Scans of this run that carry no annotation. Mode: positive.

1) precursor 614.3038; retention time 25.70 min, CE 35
mz,intensity
293.2144,17
326.2944,13
336.0743,11
371.0956,21
387.1466,9
389.8992,12
392.1387,13
394.2537,9
396.4113,13
400.4716,41
415.3529,9
427.6692,11
434.0015,9
438.2058,36
439.2225,10
445.3517,17
447.4332,10
450.2877,40
452.1286,57
456.9814,25
482.2143,53
485.4648,85
499.4094,33
512.2879,18
578.3126,26
589.0559,20
595.3863,27
596.6992,100

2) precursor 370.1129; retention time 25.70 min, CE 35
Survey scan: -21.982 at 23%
mz,intensity
162.1294,5
207.9791,100
270.9284,4
327.3030,17
328.2056,6
352.3649,6
353.2917,10

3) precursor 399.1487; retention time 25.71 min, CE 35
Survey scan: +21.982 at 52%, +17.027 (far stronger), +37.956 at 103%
mz,intensity
151.1766,11
157.1386,8
213.1551,39
214.0876,9
231.1505,14
237.1861,12
248.7601,10
252.0928,8
254.1847,10
255.0357,7
271.0321,8
278.2829,12
281.0864,15
284.2059,13
305.7446,7
318.2270,8
324.1058,10
324.8337,24
335.0741,15
345.3124,13
353.2650,18
364.0016,14
369.1121,24
377.3103,7
381.1289,100
381.9581,22
382.7024,28
390.4076,9

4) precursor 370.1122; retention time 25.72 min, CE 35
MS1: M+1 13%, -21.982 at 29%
mz,intensity
161.9602,4
190.0309,9
208.1116,100
307.1881,6
327.1523,8
328.3257,5
334.1697,5
352.2782,9

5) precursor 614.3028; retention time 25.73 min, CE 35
mz,intensity
245.1318,25
276.0275,32
307.2455,23
329.1433,20
342.2357,18
343.1252,10
371.1831,31
373.1088,43
392.0485,15
401.4323,37
404.1605,19
438.0261,34
452.3571,50
456.2267,37
465.9739,26
482.0294,13
485.4681,14
540.3927,11
548.1092,74
561.4427,29
562.0907,38
572.2728,7
586.4568,15
593.8823,68
595.7792,100
596.4688,39
597.4636,31
604.5906,39

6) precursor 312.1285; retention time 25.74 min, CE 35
mz,intensity
230.2079,7
230.9437,45
248.7534,100
266.1382,11
271.0192,15
288.6825,4
293.9724,38
294.8239,56
296.2712,4

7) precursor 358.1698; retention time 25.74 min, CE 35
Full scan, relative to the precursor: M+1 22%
mz,intensity
145.1079,4
148.1451,7
162.8073,9
164.0981,5
176.9928,11
180.0089,8
180.9921,17
190.1405,9
203.2564,7
247.1387,18
269.2459,5
271.1995,8
288.2993,6
288.9910,21
294.7943,9
297.1328,10
307.0268,12
308.3686,7
314.2271,67
323.7308,7
325.0483,100
336.7119,8
341.3067,11
342.1673,57
343.0066,71

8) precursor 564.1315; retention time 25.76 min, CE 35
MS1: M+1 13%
mz,intensity
453.1627,100

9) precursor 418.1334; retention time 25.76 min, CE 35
mz,intensity
151.9930,14
170.0147,21
321.9058,6
332.2032,26
338.2473,9
339.1833,6
339.9449,19
356.2472,42
374.2128,100
400.2025,58

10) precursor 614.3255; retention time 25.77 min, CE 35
mz,intensity
231.2385,28
259.2410,19
292.2661,18
307.0677,25
320.1870,40
355.1006,24
355.9464,14
378.0825,53
389.1729,42
433.7660,52
438.1231,22
452.0107,34
480.3741,45
482.4238,100
485.0015,30
492.0903,95
499.1994,17
516.2818,23
526.4037,25
533.3280,35
547.9568,20
549.8893,47
560.4536,21
565.9749,15
568.0283,72
569.3940,14
571.1927,17
596.1498,38

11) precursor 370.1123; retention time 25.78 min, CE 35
mz,intensity
162.0570,5
190.0936,9
208.0468,100
327.1657,7
351.9378,16
352.9974,4

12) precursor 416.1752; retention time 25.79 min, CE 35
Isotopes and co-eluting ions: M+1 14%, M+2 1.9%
mz,intensity
162.8989,5
320.1738,7
320.9936,47
338.8620,100
398.4393,6

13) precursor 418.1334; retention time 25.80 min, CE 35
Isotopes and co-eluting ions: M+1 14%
mz,intensity
134.0506,4
152.0003,13
170.0042,22
332.2053,30
338.1808,8
339.9447,9
356.2037,45
374.2215,100
400.2182,53

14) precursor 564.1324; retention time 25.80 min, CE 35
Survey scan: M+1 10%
mz,intensity
453.0615,100
546.2343,4

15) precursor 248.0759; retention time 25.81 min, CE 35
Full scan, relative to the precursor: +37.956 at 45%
mz,intensity
116.0224,9
143.9866,100
162.0410,11
187.9618,10
230.0303,9

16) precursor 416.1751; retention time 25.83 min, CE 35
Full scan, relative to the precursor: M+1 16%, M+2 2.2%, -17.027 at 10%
mz,intensity
162.9056,6
222.8237,4
302.8582,4
320.3216,12
321.0834,54
338.2364,15
338.9527,100
398.4580,11

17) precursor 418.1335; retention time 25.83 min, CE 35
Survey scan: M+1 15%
mz,intensity
134.0484,5
152.0433,14
170.1252,24
332.2262,30
338.1630,9
339.9130,7
356.2863,41
374.2154,100
400.1975,58

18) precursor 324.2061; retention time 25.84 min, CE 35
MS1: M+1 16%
mz,intensity
268.1741,100

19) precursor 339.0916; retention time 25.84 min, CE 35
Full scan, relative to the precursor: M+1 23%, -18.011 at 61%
mz,intensity
147.1366,5
159.0790,5
162.9272,24
177.1383,8
210.2590,5
217.9534,5
219.2046,6
266.9922,5
278.9979,8
293.2219,11
294.9497,8
298.0317,24
303.2964,7
309.0630,5
321.0267,100
322.0359,7

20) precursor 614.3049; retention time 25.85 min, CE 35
mz,intensity
240.9996,7
267.9570,8
284.9437,6
289.9419,5
294.1144,8
305.2304,5
352.9426,12
357.1215,5
359.7101,5
406.0694,24
410.3203,38
415.1540,34
436.0541,9
449.2519,9
452.0516,24
485.3373,28
497.8367,17
518.5626,6
524.0555,9
526.3099,8
558.2844,11
570.5915,39
578.3124,8
584.4936,9
596.3171,100

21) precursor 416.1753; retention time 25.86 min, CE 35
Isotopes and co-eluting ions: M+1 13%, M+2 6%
mz,intensity
162.9472,5
222.8905,5
320.2042,10
320.9517,63
338.3549,18
338.9770,100
398.0407,7
398.9318,9

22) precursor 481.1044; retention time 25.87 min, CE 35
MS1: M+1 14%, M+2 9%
mz,intensity
352.1490,100
353.1241,15
463.1951,7

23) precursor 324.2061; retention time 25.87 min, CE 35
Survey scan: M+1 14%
mz,intensity
268.1676,100

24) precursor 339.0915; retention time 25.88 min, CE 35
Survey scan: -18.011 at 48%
mz,intensity
129.8653,5
145.9436,14
162.9083,12
176.0473,4
177.0591,8
232.9901,5
245.2203,5
293.1591,19
298.1560,14
302.7553,13
315.7354,7
318.7490,4
320.2599,28
321.0312,100

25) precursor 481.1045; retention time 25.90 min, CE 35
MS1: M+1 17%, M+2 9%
mz,intensity
352.1176,100
353.1111,21
463.1991,6

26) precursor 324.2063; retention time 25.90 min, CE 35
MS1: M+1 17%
mz,intensity
268.1614,100

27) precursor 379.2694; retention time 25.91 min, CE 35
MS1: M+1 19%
mz,intensity
112.0941,6
129.0400,21
234.2026,5
305.2175,100
361.2769,28

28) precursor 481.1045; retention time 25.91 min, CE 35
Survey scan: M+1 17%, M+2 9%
mz,intensity
352.1849,43
353.1526,100
354.1379,89
464.1713,10
465.1773,8

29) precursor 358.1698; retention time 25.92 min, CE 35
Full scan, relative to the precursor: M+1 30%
mz,intensity
114.9537,8
208.8404,14
259.0609,31
270.1353,5
294.2704,23
295.0581,100
314.1642,6
338.9177,8
340.3294,81
341.0165,41
349.0746,6

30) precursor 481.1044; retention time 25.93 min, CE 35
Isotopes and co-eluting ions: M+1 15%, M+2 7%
mz,intensity
352.1060,100
353.1351,19
463.2260,6

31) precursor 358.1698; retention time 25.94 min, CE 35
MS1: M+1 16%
mz,intensity
115.0267,7
150.0017,4
208.8442,12
258.0359,8
258.9383,27
294.9740,100
339.8758,17
340.6586,65

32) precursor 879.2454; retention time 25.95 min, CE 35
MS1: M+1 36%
mz,intensity
467.2269,11
535.1369,21
536.2894,36
537.3077,56
538.6241,100
540.2053,74
585.3668,28
620.6122,93
678.9340,34
743.3337,32
750.5029,51
830.5183,39
842.9359,60

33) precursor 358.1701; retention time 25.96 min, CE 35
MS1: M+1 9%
mz,intensity
208.9100,11
257.9494,7
258.8522,25
294.9048,100
339.0149,7
339.9783,10
340.7729,68

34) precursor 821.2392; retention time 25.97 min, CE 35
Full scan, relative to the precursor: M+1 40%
mz,intensity
379.0588,61
415.4576,28
605.4314,25
611.5899,45
645.2890,16
658.7919,24
687.0660,41
700.9455,29
714.7003,100
741.3362,15
802.4682,69
803.3431,20

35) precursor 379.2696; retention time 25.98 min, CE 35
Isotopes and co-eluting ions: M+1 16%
mz,intensity
112.1089,7
129.1329,22
234.2117,5
305.2002,100
361.2921,25

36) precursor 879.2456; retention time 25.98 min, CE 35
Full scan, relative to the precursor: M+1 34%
mz,intensity
295.1105,15
321.0313,24
404.1201,50
537.2193,100
539.3909,21
564.8132,64
681.3101,81
688.8099,42
843.2172,56

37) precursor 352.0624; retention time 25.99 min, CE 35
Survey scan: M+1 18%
mz,intensity
152.9912,5
154.0108,24
171.1344,14
181.0104,53
184.0778,15
194.9384,4
199.0650,57
231.1691,28
251.1354,9
264.9774,5
289.0991,15
306.0410,16
307.1008,9
316.0612,13
317.1700,24
324.1906,13
334.0739,83
335.0608,100

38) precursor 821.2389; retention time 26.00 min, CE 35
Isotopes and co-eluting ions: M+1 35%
mz,intensity
535.2363,52
556.4051,60
595.2745,43
691.5516,31
757.2940,20
776.2322,100

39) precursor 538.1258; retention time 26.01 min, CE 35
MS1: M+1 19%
mz,intensity
231.1684,6
306.1395,13
317.1063,6
334.0627,100
409.0943,67
520.1861,12

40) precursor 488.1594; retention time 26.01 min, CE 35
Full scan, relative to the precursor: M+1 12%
mz,intensity
231.0806,13
248.9814,100
294.7130,5
406.0659,18
406.8780,38
423.7431,6
424.7823,57

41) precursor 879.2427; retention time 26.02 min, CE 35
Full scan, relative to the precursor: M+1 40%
mz,intensity
356.3557,72
474.2020,23
525.1870,34
537.2180,75
702.0926,70
716.6934,15
749.0169,48
760.2507,10
775.3942,18
792.8615,42
842.2142,14
860.8569,100

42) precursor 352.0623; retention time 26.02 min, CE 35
mz,intensity
152.9782,8
153.9896,21
171.0124,11
181.0961,53
184.0154,15
199.0796,59
231.0447,27
251.1340,8
288.1481,5
289.0192,20
305.9850,14
307.1437,7
316.0635,10
316.9893,24
324.0201,12
334.0846,89
335.0357,100

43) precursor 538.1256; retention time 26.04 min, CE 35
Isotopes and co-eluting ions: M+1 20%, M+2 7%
mz,intensity
231.1435,5
306.0807,11
317.0479,5
334.0573,100
409.0935,69
520.1680,12

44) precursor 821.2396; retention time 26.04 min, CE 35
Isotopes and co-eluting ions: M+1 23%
mz,intensity
374.1796,18
423.1879,11
483.2741,24
527.2949,9
555.5709,23
613.1816,11
629.4681,11
650.8525,100
659.1252,47
667.3459,16
688.4756,44
784.6899,37
803.1217,71

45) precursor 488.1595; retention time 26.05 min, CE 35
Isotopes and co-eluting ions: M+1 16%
mz,intensity
231.1285,15
248.9513,100
294.8659,5
388.7359,4
406.2028,8
406.8903,35
424.6764,59
470.3556,4

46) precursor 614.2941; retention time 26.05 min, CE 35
mz,intensity
287.1848,8
291.9084,11
302.3225,10
408.0680,22
433.3188,9
437.2437,16
450.2740,19
451.9827,27
464.0277,7
466.2704,31
467.4134,30
478.7224,16
481.8688,15
485.3084,12
495.5962,9
498.2172,8
499.5585,12
509.2964,8
513.1573,18
517.2714,9
522.3929,14
538.8012,15
548.2519,8
550.2676,16
568.2824,22
581.2387,8
596.5731,100
604.6522,17

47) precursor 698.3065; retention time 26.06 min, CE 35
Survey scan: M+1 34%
mz,intensity
221.2609,12
253.2658,16
263.9687,13
303.2215,10
344.3694,17
361.2316,9
407.2874,21
428.9348,8
432.2720,14
434.4590,32
476.2397,11
506.4697,29
508.1924,12
515.9716,24
522.0267,29
530.5062,17
533.9058,20
565.4736,20
566.3983,26
569.2039,31
600.4194,23
607.5508,11
608.3337,100
636.3414,36
646.3029,45
652.6083,40
662.4579,11
680.3425,34

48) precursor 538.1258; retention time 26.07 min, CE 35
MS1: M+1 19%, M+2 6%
mz,intensity
231.1281,6
306.1264,11
317.1088,6
334.0807,100
409.1177,73
520.3031,12

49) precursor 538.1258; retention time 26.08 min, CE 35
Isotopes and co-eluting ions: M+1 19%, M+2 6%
mz,intensity
231.1778,7
306.0851,11
307.1006,4
317.1077,5
334.0784,100
335.0508,49
409.1229,76
410.0872,41
520.2446,8
521.2682,7

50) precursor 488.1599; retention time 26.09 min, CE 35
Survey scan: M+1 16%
mz,intensity
231.0163,10
248.9343,100
294.7440,5
406.0685,12
406.9262,37
423.7020,6
424.6801,42

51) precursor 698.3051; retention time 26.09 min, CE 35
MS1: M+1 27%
mz,intensity
316.8826,16
335.2933,20
342.3488,10
345.1099,8
403.3502,11
450.7171,17
463.7709,34
471.7797,10
475.0960,16
476.4116,23
478.4185,10
482.2640,21
491.5402,7
492.1503,21
518.8038,16
559.4910,32
564.3079,7
565.4400,100
566.6635,83
568.4036,65
583.3732,22
607.3708,11
626.1348,7
634.2160,9
644.5753,7
679.4390,27
680.2269,70
681.4420,20

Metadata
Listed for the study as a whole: Petroselinum crispum, blank sample
Acquired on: LTQ-FT (Thermo Fisher Scientific)
Sample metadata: cultivar: Paramount; treatment: cultivation shelf grown; tissue: root
Title: LC-MS analysis of parsley
